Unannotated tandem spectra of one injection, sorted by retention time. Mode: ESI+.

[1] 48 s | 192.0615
100.0245[4.61] 105.9630[16.27] 106.9663[8.60] 110.0086[7.08] 128.0191[100.00]
146.0295[24.51] 149.9526[4.08] 150.9561[5.88] 151.0349[7.42] 167.9631[5.15]
168.9662[6.27]

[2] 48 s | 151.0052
82.0140[5.76] 86.9929[7.35] 100.0245[26.39] 105.0033[9.90] 110.0086[12.90]
118.0348[10.63] 128.0190[100.00] 146.0294[21.50]

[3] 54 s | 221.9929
104.1071[100.00] 105.1104[11.55] 176.0912[11.32] 221.9925[69.73]

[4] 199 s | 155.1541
72.9376[31.42] 73.0765[7.20] 90.9479[11.33] 113.9636[100.00] 131.9740[55.57]
155.1539[43.68]

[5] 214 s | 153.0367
70.9422[8.58] 88.9525[4.56] 105.0700[30.86] 111.0439[1.27] 111.9684[31.52]
129.9787[23.17] 153.0365[100.00]

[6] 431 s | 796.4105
85.0288[4.31] 95.0494[4.94] 316.1893[4.20] 386.2670[19.65] 452.2802[13.65]
470.2898[22.61] 488.2996[100.00] 634.3597[4.38] 796.4099[51.51]

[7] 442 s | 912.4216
85.0287[4.70] 95.0492[5.21] 224.0556[11.65] 265.8594[4.06] 502.2776[14.36]
568.2896[19.92] 586.3011[19.58] 604.2175[6.38] 604.3107[100.00] 766.3594[44.17]
912.4188[36.77]

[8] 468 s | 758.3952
97.0016[3.04] 133.0053[1.97] 210.0225[1.90] 310.0635[1.62] 407.2071[3.47]
525.2885[2.14] 543.2960[2.58] 561.3054[15.56] 579.3156[9.49] 596.3439[16.61]
647.5292[1.47] 661.5380[2.01] 758.3951[100.00]

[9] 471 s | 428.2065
52.9767[5.95] 87.9688[6.05] 121.0647[100.00] 216.0221[5.40] 224.0965[6.09]
308.1813[6.60] 353.2312[5.78] 363.9319[5.26] 428.2045[85.84]

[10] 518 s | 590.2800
191.0697[82.08] 245.0809[9.24] 305.1016[39.26] 323.1118[100.00]

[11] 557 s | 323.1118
69.0339[20.23] 85.0288[9.43] 97.0286[36.35] 115.0388[19.25] 191.0697[100.00]
287.1652[4.52] 291.1007[8.31] 305.1024[6.78] 305.1753[10.23] 323.1145[54.35]

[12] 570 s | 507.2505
65.0391[11.59] 67.0547[88.18] 95.0494[87.01] 107.0855[4.80] 121.1011[4.86]
281.1529[37.33] 317.1291[13.02] 335.1400[100.00] 377.1861[13.59] 435.2518[4.72]
471.2267[8.08] 489.2397[4.64] 507.2495[71.39]

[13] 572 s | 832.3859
67.0547[17.08] 95.0493[25.17] 96.9956[4.71] 281.1528[13.78] 317.1293[6.30]
335.1397[36.43] 377.1843[4.14] 507.2500[100.00] 507.3266[4.93]

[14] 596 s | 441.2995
67.0547[41.24] 67.9321[16.85] 95.0493[51.76] 107.0855[9.92] 109.1016[11.18]
121.0645[21.37] 123.0438[13.33] 131.0853[10.79] 133.1010[10.46] 135.1165[13.20]
145.1007[12.66] 155.0850[14.32] 157.1008[24.51] 159.1163[18.96] 161.1318[10.20]
183.1164[8.89] 209.1324[8.83] 211.1476[10.94] 211.1687[12.78] 251.1788[39.36]
253.1947[38.82] 269.1892[54.25] 271.2047[16.44] 293.2269[10.72] 311.2358[8.69]
405.2788[43.16] 423.2885[100.00] 441.3037[78.42]

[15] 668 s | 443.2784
65.0389[8.89] 67.0547[69.04] 67.9286[9.93] 95.0493[82.37] 95.0854[5.37]
107.0856[8.26] 109.1010[5.23] 121.1009[5.02] 123.1168[6.81] 131.0853[4.70]
137.0959[4.93] 146.0807[6.07] 153.0905[7.30] 155.1064[8.95] 157.1006[16.92]
159.1168[5.05] 183.1167[4.86] 211.1478[9.84] 225.1637[20.25] 253.1579[100.00]
253.1949[6.06] 271.1685[70.21] 295.2037[4.85] 389.2453[8.52] 389.2843[6.98]
407.2539[11.00] 407.3009[22.97] 425.3074[17.07]

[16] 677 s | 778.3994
67.0547[15.50] 95.0494[23.13] 281.1527[62.01] 453.2622[100.00]

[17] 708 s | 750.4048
67.0547[13.20] 95.0493[23.03] 253.1581[49.83] 389.2451[4.14] 407.2578[4.20]
425.2674[100.00]

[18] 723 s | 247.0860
67.9424[9.99] 75.9589[2.55] 121.0278[3.04] 124.8671[2.13] 155.1893[2.48]
229.1227[4.13] 229.1591[2.71] 247.0863[100.00]

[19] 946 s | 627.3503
67.9374[14.09] 183.9192[2.47] 277.2117[2.40] 463.3025[40.87] 627.3489[100.00]

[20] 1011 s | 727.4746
51.9080[2.86] 57.9258[2.76] 70.9353[2.75] 97.0022[6.88] 118.9192[2.83]
216.1518[2.97] 274.3262[3.06] 293.2094[15.19] 457.2550[20.30] 563.4280[28.05]
727.4727[100.00]

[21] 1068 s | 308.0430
170.0992[4.44] 204.0869[25.61] 242.9800[7.71] 255.9877[7.81] 267.0158[4.09]
284.0187[4.72] 285.0267[100.00] 308.0426[63.28]

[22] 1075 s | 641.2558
490.1985[100.00] 491.2061[6.90] 563.2275[5.14] 573.2092[10.13] 591.2219[56.54]
605.4288[5.43] 623.2476[40.92] 641.2638[75.44]

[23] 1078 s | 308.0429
204.0870[21.51] 242.9803[7.09] 255.9878[5.63] 267.0159[4.55] 284.0193[4.96]
285.0269[100.00] 308.0428[58.06]

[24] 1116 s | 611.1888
73.0473[15.44] 91.0577[45.61] 167.0552[17.82] 239.0940[34.88] 240.0947[18.91]
285.0082[20.08] 286.0071[15.60] 299.0618[25.79] 300.0610[18.81] 355.0690[81.08]
356.0695[100.00] 373.0799[8.62] 374.0800[7.70] 504.2454[10.29] 516.2459[11.64]
517.2501[9.65] 532.2403[43.32] 533.2435[29.72] 550.2496[9.57] 551.2580[24.75]
552.2607[7.38] 560.2350[25.33] 561.2401[19.38] 565.2695[7.63] 579.2499[9.02]
592.2595[34.82] 593.2657[32.96] 611.1813[66.96]

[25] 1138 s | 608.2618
306.2573[1.73] 452.2196[6.28] 460.2251[2.35] 475.2111[17.04] 476.2197[2.33]
477.2247[3.88] 484.2332[1.91] 492.2491[4.16] 495.2672[2.02] 502.2374[5.08]
503.2431[30.98] 521.2576[13.07] 536.2405[4.93] 548.2394[20.45] 549.2481[39.40]
576.2364[2.23] 608.2612[100.00]

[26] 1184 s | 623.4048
587.4263[100.00] 623.3987[87.94]

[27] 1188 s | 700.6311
55.0184[33.40] 57.0703[9.20] 71.0860[11.96] 73.0288[8.57] 83.0859[4.67]
85.1016[9.89] 89.0058[26.54] 97.1014[5.58] 105.0006[28.71] 115.0212[21.20]
143.0159[100.00] 161.0260[8.09] 413.3074[59.62] 430.3057[4.61] 431.3193[4.52]
683.6009[23.05]

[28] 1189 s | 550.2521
81.0701[0.81] 95.0858[0.75] 121.1014[0.92] 477.2214[11.60] 478.2679[1.63]
490.2319[0.75] 504.2456[14.97] 504.3167[0.94] 522.2562[18.43] 550.2513[100.00]

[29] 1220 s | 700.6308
55.0184[37.28] 57.0705[9.56] 67.9687[5.33] 71.0860[12.06] 73.0289[7.23]
85.1014[7.68] 89.0058[24.84] 97.1014[4.51] 105.0006[25.32] 115.0211[21.69]
143.0159[100.00] 161.0261[8.18] 413.3076[55.71] 430.3056[4.97] 431.3179[4.66]
683.5989[20.21]

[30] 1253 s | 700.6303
55.0184[32.42] 57.0704[9.33] 71.0860[8.64] 73.0288[8.16] 85.1012[8.11]
89.0059[27.59] 97.1013[4.03] 105.0005[28.00] 115.0211[23.99] 123.0106[4.05]
143.0159[100.00] 161.0268[7.06] 413.3075[55.32] 431.3199[4.15] 683.5990[19.17]

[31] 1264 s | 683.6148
55.0184[32.23] 81.0704[5.73] 89.0058[19.36] 95.0857[4.91] 109.1011[4.22]
115.0213[20.19] 143.0158[100.00] 161.0264[8.29] 413.3072[42.85]

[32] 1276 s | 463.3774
57.0705[34.74] 69.0703[20.91] 71.0496[45.48] 71.0860[31.32] 81.0701[15.12]
83.0858[30.83] 85.1015[26.12] 95.0857[23.13] 97.1014[36.79] 109.1013[23.08]
111.1168[32.62] 123.1169[15.34] 125.0595[50.49] 125.1322[12.19] 127.0387[37.23]
137.0594[22.63] 137.1319[8.81] 139.0749[19.41] 167.0699[65.62] 177.0906[65.72]
337.3443[14.32] 385.3458[7.84] 399.3599[13.40] 403.3561[55.18] 417.3687[9.98]
427.3552[28.42] 445.3666[100.00] 463.3805[61.77]

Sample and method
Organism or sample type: Solanum caavurana
Acquired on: Q Exactive Plus
Preparation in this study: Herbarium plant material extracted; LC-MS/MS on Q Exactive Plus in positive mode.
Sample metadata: material: herbarium plant specimen; method: positive mode, Q Exactive Plus
Dataset: RFA Herbarium Solanum samples 2018
